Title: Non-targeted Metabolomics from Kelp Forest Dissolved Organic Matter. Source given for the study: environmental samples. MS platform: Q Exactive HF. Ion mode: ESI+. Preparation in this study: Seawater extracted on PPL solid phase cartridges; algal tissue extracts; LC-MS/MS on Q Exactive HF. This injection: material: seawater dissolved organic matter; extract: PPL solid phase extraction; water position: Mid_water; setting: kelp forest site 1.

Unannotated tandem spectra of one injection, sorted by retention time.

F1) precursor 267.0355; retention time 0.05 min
61.0111 : 2
73.0474 : 100
75.0268 : 4
91.0578 : 91
114.0737 : 4
192.9823 : 2
209.0126 : 2
210.9906 : 2
211.0267 : 7
223.0272 : 2
225.0422 : 7
227.0224 : 11
229.0015 : 38
240.9475 : 3
247.0127 : 6
248.9885 : 5
250.9684 : 3
251.0048 : 8
252.9833 : 27
265.0198 : 22
267.0349 : 22

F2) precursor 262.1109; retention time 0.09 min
68.0283 : 3
73.0474 : 42
88.0218 : 4
91.0580 : 47
221.0851 : 8
239.0950 : 100
245.0055 : 4

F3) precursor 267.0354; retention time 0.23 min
61.0110 : 3
73.0474 : 100
75.0266 : 3
91.0579 : 91
114.0734 : 4
210.9911 : 2
211.0276 : 6
223.0271 : 3
225.0432 : 5
227.0228 : 10
229.0015 : 32
240.9462 : 4
247.0129 : 6
248.9883 : 4
250.9679 : 4
251.0042 : 9
252.9832 : 24
265.0197 : 22
267.0349 : 19

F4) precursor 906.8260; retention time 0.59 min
90.9772 : 43
158.9642 : 44
226.9516 : 100
294.9388 : 5
362.9260 : 22
430.9142 : 9

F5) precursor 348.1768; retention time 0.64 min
56.0502 : 16
58.0659 : 5
59.0498 : 5
59.0612 : 6
60.0452 : 7
70.0658 : 8
72.0814 : 6
74.0607 : 7
82.0657 : 6
84.0449 : 7
86.0606 : 7
88.0763 : 5
98.0608 : 10
99.0445 : 6
102.0553 : 5
110.0601 : 8
116.0708 : 6
126.0550 : 9
128.0708 : 7
130.0868 : 5
134.0608 : 10
135.0441 : 7
136.0620 : 8
138.0552 : 7
152.0703 : 10
174.1123 : 6
193.0972 : 6
194.0813 : 15
227.1390 : 5
235.1080 : 5
289.1395 : 6
316.1557 : 8
317.1699 : 5
330.1679 : 8
331.1884 : 5
348.1819 : 100

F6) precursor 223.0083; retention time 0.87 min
59.0499 : 3
80.9457 : 3
116.9666 : 5
130.9821 : 4
152.9662 : 18
163.0746 : 2
166.9815 : 6
170.9769 : 27
180.9984 : 3
184.9924 : 4
190.9816 : 8
208.9925 : 100
211.0079 : 4
223.0084 : 8

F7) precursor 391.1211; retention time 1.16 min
74.0970 : 11
84.0447 : 6
113.0242 : 6
126.0552 : 8
138.0549 : 7
220.2037 : 11
220.2274 : 12
391.1162 : 100

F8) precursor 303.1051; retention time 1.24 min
51.0800 : 3
55.9130 : 3
58.8972 : 3
83.0497 : 5
84.0447 : 3
114.0554 : 4
116.0711 : 5
126.0555 : 3
128.9124 : 3
131.8538 : 3
140.0710 : 4
152.0707 : 5
167.0819 : 6
190.8123 : 3
209.0917 : 4
303.1030 : 100

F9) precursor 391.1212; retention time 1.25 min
74.0970 : 16
138.0543 : 7
195.0766 : 6
286.1392 : 7
317.1070 : 6
359.0910 : 8
359.1355 : 6
391.1160 : 100

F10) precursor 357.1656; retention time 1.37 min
74.0970 : 13
81.0699 : 5
86.0607 : 6
244.7817 : 5
249.1633 : 6
251.1007 : 9
282.1208 : 16
283.1282 : 14
286.0041 : 6
297.1462 : 11
310.1157 : 15
311.1231 : 12
342.1421 : 9
357.1661 : 100

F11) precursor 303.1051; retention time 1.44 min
56.9761 : 3
59.0502 : 4
72.0815 : 4
74.0604 : 3
84.0448 : 5
86.0608 : 5
105.0573 : 3
111.0444 : 3
285.1499 : 4
303.1045 : 100

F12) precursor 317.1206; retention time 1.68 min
69.0340 : 4
83.0494 : 3
86.0608 : 3
96.1240 : 2
98.0601 : 4
110.0602 : 3
110.0715 : 5
128.0706 : 4
299.1354 : 3
303.3224 : 3
317.1193 : 100

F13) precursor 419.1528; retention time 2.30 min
56.0869 : 2
57.0706 : 14
71.0862 : 26
74.0968 : 7
85.1018 : 14
119.1551 : 2
149.0235 : 26
218.8460 : 10
287.0717 : 3
293.1496 : 3
303.3317 : 4
331.0985 : 5
387.1251 : 3
419.1507 : 100

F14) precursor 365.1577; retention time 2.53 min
69.0343 : 30
74.0971 : 69
83.0494 : 42
98.0604 : 35
107.0862 : 32
109.0651 : 40
124.0762 : 42
166.0496 : 45
171.0799 : 37
173.0959 : 42
185.0963 : 47
189.0903 : 31
197.0977 : 30
199.0752 : 31
199.1110 : 43
201.0904 : 32
206.0817 : 32
215.1072 : 31
217.0849 : 33
241.0875 : 43
273.1219 : 51
287.1008 : 49
287.1361 : 39
301.1130 : 33
305.1113 : 61
305.1499 : 58
315.0960 : 40
315.1360 : 38
319.1251 : 59
319.1674 : 32
321.1824 : 30
333.1077 : 72
333.1441 : 100
333.1878 : 66
347.1210 : 90
347.1616 : 83

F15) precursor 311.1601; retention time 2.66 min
74.0971 : 7
93.0703 : 9
95.0497 : 6
105.0703 : 6
119.0863 : 6
121.0651 : 7
124.0762 : 9
126.0554 : 6
135.0809 : 7
136.0760 : 5
138.0914 : 10
145.1009 : 6
149.0598 : 7
149.0959 : 7
154.0499 : 12
162.0913 : 6
163.0760 : 7
164.0703 : 6
175.1119 : 5
177.0905 : 6
187.0759 : 6
189.0907 : 6
191.0690 : 5
201.0913 : 7
205.0866 : 8
219.2706 : 6
248.1282 : 7
251.1023 : 9
265.1136 : 6
266.1017 : 6
279.0973 : 19
279.1349 : 13
293.1108 : 10
293.1497 : 12
294.1349 : 5
311.1586 : 100

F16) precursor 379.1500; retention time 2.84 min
74.0971 : 60
83.0494 : 28
95.0495 : 37
105.0707 : 35
157.1012 : 33
159.0806 : 33
169.1012 : 35
171.0807 : 53
173.0962 : 38
183.0810 : 30
183.1173 : 29
185.0957 : 28
189.0904 : 28
199.0754 : 53
201.0909 : 35
202.0865 : 32
211.1116 : 36
213.0907 : 42
227.1055 : 29
246.1118 : 37
259.1063 : 33
273.1156 : 35
274.1088 : 27
287.0981 : 41
301.1152 : 44
305.1088 : 33
315.1299 : 40
319.1296 : 65
329.0732 : 27
329.1133 : 52
333.1423 : 48
343.1236 : 43
347.1195 : 100
347.1617 : 73
361.1368 : 89
361.1794 : 37

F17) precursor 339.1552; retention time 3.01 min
74.0971 : 32
93.0702 : 17
95.0495 : 18
109.0653 : 20
119.0859 : 18
135.0804 : 20
143.0856 : 18
145.1006 : 19
159.0804 : 24
161.0962 : 27
163.0754 : 20
173.0963 : 27
187.0749 : 21
190.0855 : 17
191.0694 : 22
201.0912 : 22
202.0867 : 17
205.0871 : 27
215.0704 : 22
215.1062 : 19
218.8240 : 18
234.1124 : 24
262.1076 : 17
265.1168 : 24
279.0970 : 19
279.1331 : 31
289.1168 : 22
294.1336 : 19
295.1603 : 20
303.1259 : 19
307.0907 : 28
307.1291 : 52
321.1044 : 27
321.1433 : 37
322.1291 : 20
339.1527 : 100

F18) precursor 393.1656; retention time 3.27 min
74.0969 : 33
121.0647 : 13
125.0596 : 13
157.1010 : 18
169.1009 : 13
175.0747 : 19
177.0911 : 14
187.0750 : 14
199.0761 : 14
199.1129 : 18
201.0904 : 20
211.1104 : 18
213.0909 : 16
215.1062 : 15
227.1060 : 17
229.0851 : 14
229.1239 : 13
241.0864 : 13
241.1212 : 16
243.1037 : 14
269.0833 : 18
269.1171 : 18
287.1297 : 15
301.1122 : 16
315.0904 : 14
315.1308 : 15
329.1431 : 15
333.1011 : 15
333.1436 : 23
343.1292 : 14
357.1376 : 14
361.1001 : 14
361.1371 : 41
361.1788 : 19
375.1524 : 32
393.1606 : 100

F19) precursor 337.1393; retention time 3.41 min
119.0859 : 13
145.1013 : 19
147.0807 : 14
157.1012 : 18
159.0803 : 20
161.0961 : 14
171.0805 : 19
173.0957 : 24
175.0755 : 16
185.0961 : 17
187.0758 : 14
187.1118 : 14
189.0902 : 27
199.1119 : 16
201.0916 : 14
203.0705 : 16
203.1070 : 16
213.0918 : 24
217.0835 : 27
228.0649 : 29
231.1028 : 18
245.0901 : 22
246.0766 : 16
259.1013 : 14
260.0914 : 39
263.1007 : 16
273.1143 : 24
277.1165 : 45
287.1000 : 19
291.1269 : 17
292.0814 : 29
292.1181 : 27
305.1130 : 51
305.1505 : 17
319.1241 : 23
337.1361 : 100

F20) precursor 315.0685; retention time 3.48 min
69.0339 : 5
74.0968 : 7
81.0702 : 6
83.0495 : 6
93.0702 : 5
105.0699 : 6
107.0858 : 5
109.0651 : 6
110.0601 : 5
111.0440 : 6
119.0856 : 5
131.0856 : 5
135.0799 : 8
149.0594 : 6
150.0905 : 5
157.1011 : 6
159.0803 : 8
161.0592 : 6
163.0749 : 5
167.0699 : 7
177.0542 : 6
185.0959 : 7
191.1062 : 7
195.0640 : 5
197.0958 : 6
202.1078 : 5
213.0919 : 6
227.1059 : 6
237.0684 : 5
241.0854 : 7
241.1219 : 7
255.1046 : 10
255.1379 : 6
265.0787 : 6
283.0944 : 12
315.0673 : 100

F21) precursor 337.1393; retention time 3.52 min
83.0498 : 17
107.0857 : 17
109.0651 : 19
143.0858 : 20
145.1011 : 19
147.0806 : 21
157.1017 : 25
159.0804 : 18
159.1169 : 21
161.0964 : 22
171.0809 : 24
171.1171 : 18
173.0964 : 22
175.0753 : 18
185.0969 : 28
187.1116 : 30
189.0899 : 26
198.0756 : 37
199.0759 : 20
199.1124 : 17
203.0701 : 18
203.1048 : 26
213.0912 : 29
215.1075 : 21
217.0826 : 25
231.1004 : 36
245.0878 : 18
245.1194 : 22
259.1002 : 29
277.1163 : 35
291.1297 : 25
292.1187 : 21
305.1115 : 44
305.1498 : 30
319.1244 : 28
337.1366 : 100

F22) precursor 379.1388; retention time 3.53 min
69.0343 : 24
74.0970 : 36
99.0445 : 36
101.0603 : 39
143.0856 : 26
145.0648 : 24
157.1016 : 27
159.0802 : 22
169.1007 : 26
173.0963 : 37
183.0805 : 24
185.0963 : 31
187.1123 : 24
189.0917 : 25
199.0760 : 27
201.0913 : 36
213.0915 : 37
227.1059 : 43
231.1031 : 27
245.1183 : 32
255.1034 : 29
259.0982 : 30
273.1151 : 28
287.0981 : 34
287.1327 : 22
301.1103 : 37
305.1087 : 26
315.1274 : 32
319.1276 : 57
329.1094 : 29
333.1376 : 37
347.1183 : 69
347.1608 : 34
361.1299 : 46
361.1776 : 25
379.1427 : 100

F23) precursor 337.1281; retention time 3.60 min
83.0495 : 38
105.0700 : 38
124.0756 : 46
131.0856 : 39
143.0859 : 63
145.1010 : 49
147.0803 : 45
157.1012 : 43
159.0801 : 46
159.1167 : 43
161.0959 : 46
173.0953 : 53
175.0754 : 57
185.0959 : 50
187.0755 : 40
187.1115 : 50
189.0897 : 71
199.0753 : 44
199.1107 : 37
201.0905 : 37
203.0703 : 43
203.1067 : 48
213.0907 : 65
217.0856 : 64
217.1219 : 39
231.1006 : 75
245.0851 : 43
259.0990 : 62
273.1128 : 46
277.1133 : 77
287.0966 : 37
291.1282 : 59
305.1117 : 100
305.1494 : 52
319.1228 : 53
323.1233 : 54

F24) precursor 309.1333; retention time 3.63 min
72.0813 : 33
105.0700 : 43
109.0651 : 36
119.0858 : 47
121.0648 : 35
131.0858 : 36
133.0646 : 33
133.1013 : 35
135.0805 : 35
143.0857 : 38
145.1010 : 42
147.0804 : 58
157.1014 : 47
159.0805 : 48
159.1168 : 34
161.0594 : 51
161.0964 : 57
175.0750 : 82
175.1122 : 55
185.0959 : 43
189.0543 : 43
189.0907 : 70
203.0681 : 64
203.1047 : 65
204.0874 : 92
217.0493 : 33
231.0659 : 37
231.1002 : 48
236.1150 : 96
245.1182 : 36
249.1187 : 58
259.0329 : 41
263.1304 : 33
277.1175 : 100
277.1557 : 45
291.1277 : 52

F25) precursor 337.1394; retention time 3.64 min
83.0496 : 13
95.0494 : 14
105.0702 : 12
119.0858 : 15
131.0856 : 13
143.0856 : 14
145.1012 : 19
147.0809 : 16
159.0807 : 25
161.0600 : 15
161.0964 : 20
171.0806 : 18
173.0958 : 24
175.0754 : 17
185.0964 : 16
187.0749 : 13
187.1115 : 16
188.1072 : 15
189.0917 : 24
199.0752 : 16
203.0705 : 15
203.1057 : 17
206.1178 : 15
213.0900 : 19
215.1068 : 13
217.0843 : 19
231.0992 : 20
245.0821 : 14
259.0992 : 24
273.1125 : 14
277.1168 : 36
291.1248 : 18
305.1111 : 27
305.1501 : 14
319.1214 : 17
337.1364 : 100

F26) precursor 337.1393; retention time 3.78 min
69.0342 : 41
74.0970 : 39
109.0652 : 43
119.0857 : 39
143.0858 : 40
145.1013 : 43
147.0804 : 38
157.1012 : 42
159.0810 : 48
159.1170 : 41
161.0594 : 40
161.0962 : 46
163.0756 : 39
168.0658 : 40
171.0800 : 57
173.0962 : 53
175.0757 : 39
177.0906 : 35
185.0959 : 54
187.1109 : 46
189.0903 : 58
199.0756 : 43
199.1120 : 41
203.1068 : 40
213.0916 : 65
217.0865 : 38
231.0999 : 71
245.0891 : 61
245.1190 : 36
259.0997 : 72
277.1165 : 100
287.0999 : 37
291.1260 : 42
305.1121 : 92
305.1492 : 49
319.1217 : 74

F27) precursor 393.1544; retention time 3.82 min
74.0970 : 66
111.0442 : 28
125.0600 : 27
145.0648 : 27
149.0598 : 30
157.1014 : 31
159.0804 : 36
171.0808 : 31
171.1168 : 27
185.0960 : 30
187.0753 : 29
197.0964 : 29
199.1118 : 35
201.0913 : 35
213.0910 : 38
227.0705 : 37
227.1066 : 38
241.0871 : 43
241.1226 : 47
243.1024 : 31
245.1179 : 29
255.1028 : 35
257.1183 : 32
259.0996 : 31
273.1172 : 40
287.0931 : 31
297.1131 : 28
301.1146 : 46
315.0908 : 31
315.1270 : 39
333.0971 : 30
333.1425 : 37
361.1356 : 65
361.1784 : 30
375.1504 : 59
393.1590 : 100

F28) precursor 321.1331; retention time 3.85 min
105.0701 : 46
119.0856 : 40
131.0858 : 48
143.0855 : 44
145.0646 : 41
145.1014 : 52
147.0804 : 45
157.1010 : 54
159.0806 : 60
159.1168 : 43
163.0753 : 40
169.1010 : 43
171.1165 : 44
173.0603 : 42
173.0957 : 73
175.0756 : 52
187.0737 : 63
187.1116 : 56
189.0901 : 50
197.0962 : 43
199.1113 : 42
201.0899 : 88
215.0675 : 58
215.1052 : 78
219.1024 : 40
229.0840 : 49
229.1227 : 46
233.1154 : 66
243.1000 : 59
244.0965 : 39
257.1182 : 43
261.0792 : 56
261.1170 : 85
275.1295 : 40
289.1166 : 100
303.1268 : 42

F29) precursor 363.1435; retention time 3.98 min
74.0970 : 70
83.0495 : 37
107.0856 : 36
109.0648 : 29
121.0649 : 31
149.0601 : 28
155.0853 : 33
157.1014 : 44
159.0802 : 34
161.0958 : 29
169.1008 : 34
173.0961 : 28
185.0962 : 34
187.0749 : 28
197.0952 : 58
199.1111 : 35
211.1113 : 48
213.0903 : 41
213.1269 : 28
215.1062 : 42
219.1123 : 34
225.0911 : 31
231.1009 : 28
239.1064 : 28
243.1024 : 65
257.0823 : 31
257.1181 : 51
271.1014 : 50
271.1345 : 35
285.1159 : 47
299.1288 : 34
303.1311 : 100
317.1390 : 44
331.0833 : 28
331.1258 : 58
345.1379 : 52

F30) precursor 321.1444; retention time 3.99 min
105.0703 : 17
131.0858 : 21
143.0855 : 25
145.0650 : 17
145.1015 : 20
157.1014 : 27
159.0806 : 30
159.1170 : 21
161.0962 : 20
169.1012 : 19
171.0810 : 19
171.1172 : 19
173.0604 : 18
173.0961 : 44
185.0965 : 19
187.0755 : 37
187.1119 : 29
189.0905 : 23
197.0960 : 20
199.1118 : 17
201.0901 : 39
215.0683 : 23
215.1056 : 41
219.1024 : 18
229.0835 : 24
233.1180 : 18
243.0662 : 17
243.1058 : 25
247.1025 : 25
257.1184 : 25
261.0779 : 27
261.1165 : 36
275.1294 : 25
289.1166 : 37
303.1306 : 26
321.1402 : 100

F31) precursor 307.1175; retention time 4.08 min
105.0699 : 47
119.0862 : 46
124.0758 : 42
131.0856 : 49
133.0650 : 37
135.0806 : 37
143.0860 : 56
145.0650 : 37
145.1013 : 65
147.0811 : 44
157.1009 : 43
159.0807 : 96
159.1169 : 35
161.0959 : 47
173.0597 : 36
173.0962 : 100
175.0747 : 40
175.1119 : 35
177.0912 : 35
187.0750 : 93
187.1115 : 63
190.0867 : 78
201.0906 : 93
215.0681 : 44
215.1055 : 47
219.0997 : 52
229.0844 : 72
229.1209 : 49
233.0868 : 36
247.0621 : 35
247.1007 : 72
261.1142 : 45
275.0995 : 60
275.1378 : 42
289.1085 : 49
289.1477 : 35

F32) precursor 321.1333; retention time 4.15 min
105.0702 : 28
119.0856 : 33
131.0858 : 34
143.0860 : 33
145.1013 : 49
157.1013 : 40
159.0805 : 58
161.0963 : 41
171.0805 : 28
171.1171 : 26
173.0963 : 59
175.0753 : 26
183.0806 : 29
185.0959 : 34
187.0751 : 54
187.1120 : 62
189.0904 : 32
197.0963 : 34
201.0905 : 67
205.0859 : 28
215.0709 : 40
215.1068 : 70
219.1003 : 32
229.0846 : 37
229.1211 : 36
233.1153 : 36
243.0665 : 29
243.1026 : 53
247.0989 : 29
257.1172 : 34
261.0782 : 38
261.1158 : 56
275.1292 : 40
289.1164 : 60
303.1261 : 32
321.1380 : 100

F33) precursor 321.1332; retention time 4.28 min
105.0702 : 46
119.0858 : 39
130.0651 : 53
135.0807 : 40
143.0854 : 70
145.1011 : 70
147.0804 : 44
157.1011 : 47
158.0599 : 72
159.0805 : 70
159.1164 : 39
171.0794 : 46
171.1169 : 47
173.0599 : 39
173.0962 : 95
177.0914 : 41
187.0756 : 67
187.1116 : 81
189.0902 : 45
197.0961 : 48
201.0538 : 42
201.0904 : 100
203.1053 : 44
205.0841 : 43
215.0697 : 58
215.1062 : 99
229.0838 : 57
229.1214 : 54
233.0785 : 47
243.1026 : 79
247.0988 : 40
257.1180 : 52
261.1170 : 69
275.1292 : 50
289.1154 : 89
303.1275 : 43

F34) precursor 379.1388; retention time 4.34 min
74.0970 : 25
109.0655 : 20
143.0855 : 21
157.1012 : 27
161.0961 : 23
171.0808 : 22
173.0963 : 30
175.0755 : 21
185.0959 : 35
187.1121 : 22
189.0912 : 22
199.1122 : 24
201.0898 : 29
213.0915 : 52
213.1278 : 22
215.0704 : 23
215.1065 : 29
217.0858 : 25
227.1064 : 36
231.1023 : 23
241.0855 : 34
241.1220 : 27
245.1184 : 25
255.1026 : 37
259.1000 : 29
269.0821 : 21
269.1181 : 21
273.1129 : 42
287.0951 : 25
301.1085 : 35
302.1023 : 22
319.1230 : 52
329.1060 : 22
333.1350 : 20
347.1198 : 51
379.1369 : 100

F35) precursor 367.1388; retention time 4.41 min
74.0970 : 36
95.0496 : 41
109.0650 : 30
145.1009 : 33
157.1009 : 40
159.0803 : 44
161.0957 : 32
173.0960 : 52
185.0961 : 31
187.0743 : 38
187.1129 : 39
189.0903 : 30
199.1115 : 28
201.0907 : 68
211.1108 : 33
215.0702 : 34
215.1059 : 53
217.0857 : 36
219.0628 : 31
219.1021 : 30
229.0849 : 56
229.1226 : 31
233.1178 : 28
243.1019 : 57
245.1155 : 31
247.0967 : 42
257.0819 : 32
261.0803 : 32
261.1137 : 58
271.0965 : 38
275.0944 : 50
289.1087 : 53
303.1290 : 31
307.1206 : 33
335.1197 : 47
367.1356 : 100

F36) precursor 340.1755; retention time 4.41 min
74.0241 : 21
74.0970 : 100
80.0499 : 28
95.0859 : 48
106.0652 : 21
119.0855 : 24
133.1010 : 36
147.0802 : 20
159.0796 : 20
161.0959 : 22
166.0862 : 38
173.0958 : 19
175.1117 : 38
202.1228 : 59
203.1070 : 29
206.0821 : 19
206.1174 : 25
212.0913 : 23
220.0953 : 31
230.1174 : 26
234.1137 : 29
234.1459 : 28
248.0920 : 37
248.1282 : 22
262.1081 : 44
262.1437 : 54
266.1030 : 21
276.0875 : 20
276.1238 : 24
280.1180 : 34
290.1031 : 23
294.1696 : 70
308.1122 : 41
308.1497 : 33
322.1297 : 25
340.1802 : 52

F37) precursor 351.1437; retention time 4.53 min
143.0857 : 43
145.1009 : 32
147.0809 : 34
157.1012 : 53
159.0807 : 42
161.0962 : 40
163.0749 : 32
171.0803 : 39
171.1163 : 35
173.0962 : 49
175.0748 : 37
175.1120 : 30
185.0960 : 53
187.0756 : 37
187.1115 : 31
189.0909 : 41
199.1115 : 45
201.0911 : 49
203.0701 : 49
203.1059 : 41
213.0911 : 57
217.0853 : 54
217.1216 : 43
227.1072 : 50
231.1002 : 55
245.0812 : 39
245.1163 : 62
255.1017 : 35
259.0979 : 44
273.1125 : 64
287.1286 : 29
291.1250 : 46
301.1090 : 35
305.1392 : 33
319.1252 : 43
351.1466 : 100

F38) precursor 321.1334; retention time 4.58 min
119.0856 : 40
124.0757 : 46
131.0860 : 40
143.0860 : 40
145.0649 : 38
145.1012 : 47
157.1015 : 44
159.0804 : 80
159.1172 : 41
161.0959 : 35
163.0752 : 35
171.1169 : 38
173.0592 : 37
173.0961 : 72
175.0748 : 36
175.1117 : 37
187.0750 : 60
187.1116 : 62
189.0900 : 35
197.0959 : 44
201.0901 : 92
205.0859 : 38
215.0698 : 49
215.1062 : 100
229.0847 : 56
229.1211 : 51
233.1196 : 37
243.0665 : 41
243.1005 : 85
243.1384 : 36
247.0962 : 36
257.1175 : 42
261.0785 : 40
261.1156 : 65
275.1289 : 47
289.1149 : 56

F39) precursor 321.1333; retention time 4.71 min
119.0860 : 35
131.0857 : 39
143.0856 : 46
145.0651 : 36
145.1012 : 51
147.0801 : 31
157.1011 : 42
159.0806 : 71
159.1171 : 44
161.0957 : 34
163.0751 : 32
169.1012 : 32
171.1169 : 39
173.0599 : 39
173.0963 : 85
175.0753 : 35
187.0750 : 55
187.1116 : 77
189.0908 : 38
197.0960 : 35
201.0549 : 39
201.0905 : 100
201.1262 : 33
215.0697 : 54
215.1062 : 90
219.1014 : 49
229.0843 : 50
229.1217 : 49
233.1169 : 51
243.1024 : 78
243.1382 : 31
247.0983 : 36
261.1143 : 51
275.1288 : 44
289.1147 : 54
321.1359 : 95

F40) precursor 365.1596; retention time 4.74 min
143.0855 : 47
145.1011 : 56
157.1009 : 61
159.0801 : 69
173.0964 : 79
175.0749 : 51
185.0962 : 70
187.1113 : 52
189.0912 : 59
199.0757 : 72
199.1116 : 100
201.0912 : 58
203.1058 : 50
213.0909 : 84
213.1268 : 56
215.1058 : 55
217.0856 : 65
217.1221 : 53
227.0696 : 49
227.1062 : 87
231.1012 : 69
241.0854 : 44
241.1221 : 66
245.0828 : 57
245.1169 : 56
259.0984 : 71
259.1313 : 65
260.0917 : 46
269.1180 : 51
273.1146 : 68
287.0921 : 56
287.1291 : 69
305.1039 : 61
333.0983 : 63
333.1448 : 72
365.1647 : 89
